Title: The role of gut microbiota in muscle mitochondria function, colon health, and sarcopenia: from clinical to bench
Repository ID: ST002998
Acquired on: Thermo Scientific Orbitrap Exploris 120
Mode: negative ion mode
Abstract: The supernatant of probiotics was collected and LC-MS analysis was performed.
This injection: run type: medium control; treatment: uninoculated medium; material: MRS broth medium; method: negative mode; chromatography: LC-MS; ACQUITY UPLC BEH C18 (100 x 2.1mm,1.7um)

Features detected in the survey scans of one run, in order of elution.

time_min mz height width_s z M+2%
2.11 492.2 6.4e4 6 - -
2.11 480.2 6.0e4 4 - -
2.12 263.1 7.4e5 4 - -
2.12 294.1 6.8e5 6 1 -
2.12 246.1 5.2e5 4 - -
2.12 445.2 4.7e5 4 1 -
2.12 443.3 1.7e5 12 - -
2.12 234.1 1.4e5 5 - -
2.12 126.1 1.4e5 6 - -
2.12 602.3 8.2e4 11 1 -
2.12 434.1 8.1e4 3 - -
2.12 415.1 7.6e4 3 - -
2.12 498.3 4.5e4 7 - -
2.13 344.2 1.2e6 9 1 -
2.13 273.1 7.7e5 6 - -
2.13 249.1 7.7e5 3 - -
2.13 235.1 6.6e5 3 1 -
2.13 253.1 5.7e5 3 - -
2.13 441.1 5.1e5 3 - -
2.13 381.1 4.1e5 3 - -
2.13 310.0 2.6e5 3 - -
2.13 419.1 2.2e5 3 1 -
2.13 270.1 2.1e5 4 - -
2.13 412.1 1.9e5 4 - -
2.13 452.2 1.6e5 4 - -
2.13 457.1 1.1e5 3 - -
2.13 282.1 9.2e4 5 - -
2.13 486.2 5.2e4 7 - -
2.13 612.3 4.9e4 3 - -
2.14 300.2 1.1e6 4 1 -
2.14 557.1 7.8e5 3 1 -
2.14 135.0 1.8e5 4 - -
2.14 211.1 1.3e5 7 - -
2.14 342.2 1.2e5 5 - -
2.14 352.1 1.1e5 3 - -
2.14 583.2 9.3e4 3 - -
2.14 571.2 7.1e4 3 - -
2.14 322.1 6.4e4 12 - -
2.14 474.2 4.3e4 6 - -
2.15 349.1 5.8e5 3 - -
2.15 306.2 5.5e5 3 - -
2.15 243.1 5.4e5 4 - -
2.15 119.0 4.1e5 7 - -
2.15 561.2 4.0e5 3 1 -
2.15 334.2 3.6e5 3 - -
2.15 208.0 2.7e5 4 - -
2.15 303.1 2.7e5 4 - -
2.15 203.1 2.0e5 4 - -
2.15 829.3 2.0e5 3 - -
2.15 825.2 1.9e5 3 1 -
2.15 330.1 1.4e5 3 - -
2.15 574.2 1.4e5 3 1 -
2.15 573.1 1.4e5 5 - -
2.15 359.1 1.3e5 5 - -
2.15 511.2 1.3e5 4 - -
2.15 568.3 1.1e5 3 - -
2.15 1147.6 1.1e5 8 1 -
2.15 470.3 1.0e5 4 - -
2.15 397.2 1.0e5 7 - -
2.15 401.2 7.6e4 4 - -
2.15 1191.7 7.0e4 8 - -
2.15 282.2 6.6e4 13 - -
2.15 461.2 6.1e4 7 - -
2.15 588.3 6.1e4 5 - -
2.15 851.3 5.3e4 3 - -
2.16 364.2 6.2e5 6 1 -
2.16 503.3 3.8e5 4 - -
2.16 504.3 3.7e5 7 1 -
2.16 232.0 3.5e5 4 - -
2.16 643.2 2.3e5 3 - -
2.16 313.2 1.7e5 3 - -
2.16 222.0 1.6e5 5 - -
2.16 320.2 1.4e5 5 - -
2.16 463.3 9.4e4 7 - -
2.16 272.2 8.8e4 3 - -
2.17 265.1 1.4e6 3 - -
2.17 227.1 1.2e6 4 - -
2.17 543.2 7.4e5 3 - -
2.17 375.1 4.3e5 4 - -
2.17 483.2 3.4e5 3 - -
2.17 379.1 3.0e5 3 - -
2.17 333.1 2.8e5 3 - -
2.17 252.1 2.4e5 6 - -
2.17 357.1 2.3e5 4 - -
2.17 427.1 1.3e5 3 - -
2.17 435.2 1.1e5 3 - -
2.17 519.2 1.0e5 5 - -
2.17 297.2 9.1e4 13 - -
2.17 438.1 7.2e4 5 - -
2.18 314.2 9.1e5 5 - -
2.18 551.2 6.5e5 3 1 -
2.18 465.2 3.4e5 3 1 -
2.18 327.2 2.6e5 3 - -
2.18 387.1 2.1e5 3 - -
2.18 621.3 1.9e5 5 1 -
2.18 651.3 1.5e5 4 - -
2.18 407.2 7.8e4 6 - -
2.18 620.3 7.5e4 7 - -
2.18 360.1 6.7e4 3 - -
2.18 453.3 5.7e4 3 - -
2.20 201.0 1.7e6 4 - -
2.20 616.3 3.8e5 3 1 -
2.20 385.2 2.0e5 4 - -
2.20 448.3 1.4e5 3 - -
2.20 441.2 6.9e4 5 - -
2.20 655.4 6.8e4 3 - -
2.21 190.1 4.7e5 4 - -
2.21 378.2 2.3e5 4 - -
2.21 413.3 1.1e5 5 - -
2.21 641.1 4.3e4 15 - -
2.22 376.2 6.7e5 3 1 -
2.22 518.2 1.9e5 3 - -
2.22 274.1 1.5e5 6 - -
2.22 78.0 1.4e5 3 - -
2.22 239.1 1.2e5 3 - -
2.23 348.1 3.6e5 4 - -
2.23 171.0 2.5e5 7 - -
2.23 355.1 1.3e5 5 - -
2.23 415.3 1.1e5 3 - -
2.23 393.2 9.7e4 5 - -
2.23 484.2 9.6e4 6 - -
2.23 272.1 7.4e4 3 - -
2.23 308.2 7.2e4 2 - -
2.23 601.4 5.1e4 3 - -
2.23 350.1 5.0e4 5 - -
2.24 237.1 3.7e5 3 - -
2.24 172.1 2.9e5 9 - -
2.24 234.0 2.8e5 7 - -
2.24 429.3 1.8e5 9 - -
2.24 350.2 1.8e5 3 - -
2.24 474.1 1.7e5 3 - -
2.24 236.1 1.5e5 5 - -
2.24 641.3 1.2e5 5 - -
2.24 551.4 1.1e5 13 - -
2.24 440.2 9.6e4 8 - -
2.24 159.0 7.9e4 5 - -
2.24 297.2 7.1e4 3 - -
2.24 337.1 6.9e4 6 - -
2.24 524.3 6.3e4 9 - -
2.25 312.1 6.3e5 4 - -
2.25 277.1 5.2e5 9 - -
2.25 212.1 4.9e5 3 - -
2.25 134.0 4.5e5 5 - -
2.25 261.1 4.4e5 3 - -
2.25 372.1 3.9e5 4 - -
2.25 154.1 2.7e5 3 - -
2.25 358.2 6.4e4 4 - -
2.25 108.0 6.2e4 3 - -
2.25 310.1 5.7e4 3 - -
2.25 525.3 5.0e4 5 - -
2.26 97.0 1.9e5 3 - -
2.26 451.3 1.6e5 6 - -
2.26 352.2 8.3e4 5 - -
2.26 335.2 4.7e4 4 - -
2.27 222.1 1.5e6 3 1 -
2.27 572.3 1.2e6 3 1 -
2.27 164.1 9.9e5 3 - -
2.27 457.2 8.6e5 3 1 -
2.27 286.2 7.9e5 5 1 -
2.27 731.4 5.6e5 3 1 -
2.27 501.3 5.5e5 4 1 -
2.27 482.3 5.0e5 4 - -
2.27 471.3 4.0e5 4 1 -
2.27 574.2 3.5e5 3 - -
2.27 550.4 3.4e5 12 - -
2.27 439.2 3.4e5 9 - -
2.27 464.2 1.9e5 3 - -
2.27 449.2 1.8e5 2 - -
2.27 716.4 1.5e5 3 - -
2.27 353.1 1.0e5 2 - -
2.27 118.0 7.3e4 11 - -
2.27 582.3 5.2e4 4 - -
2.27 387.2 4.5e4 5 - -
2.28 188.1 1.4e6 3 - -
2.28 405.2 1.3e6 8 - -
2.28 197.1 1.1e6 3 - -
2.28 111.0 9.9e5 3 - -
2.28 208.1 9.6e5 3 1 -
2.28 505.2 6.7e5 3 - -
2.28 304.1 6.0e5 3 - -
2.28 419.2 6.0e5 3 1 12
2.28 397.1 4.4e5 3 1 -
2.28 521.3 4.2e5 3 1 10
2.28 323.1 3.4e5 3 1 -
2.28 450.2 3.0e5 3 - -
2.28 528.3 2.9e5 3 1 -
2.28 647.4 1.8e5 3 - -
2.28 363.1 1.6e5 3 - -
2.28 661.4 1.5e5 3 1 -
2.28 430.2 1.4e5 3 - -
2.28 96.0 1.2e5 7 - -
2.28 426.2 1.2e5 3 - -
2.28 152.0 1.2e5 3 - -
2.28 263.1 1.1e5 4 - -
2.28 375.2 1.1e5 3 - -
2.28 649.4 7.2e4 4 - -
2.28 576.3 4.9e4 5 - -
2.28 512.3 4.5e4 5 - -
2.30 184.1 1.7e6 3 - -
2.30 540.3 1.3e6 3 1 12
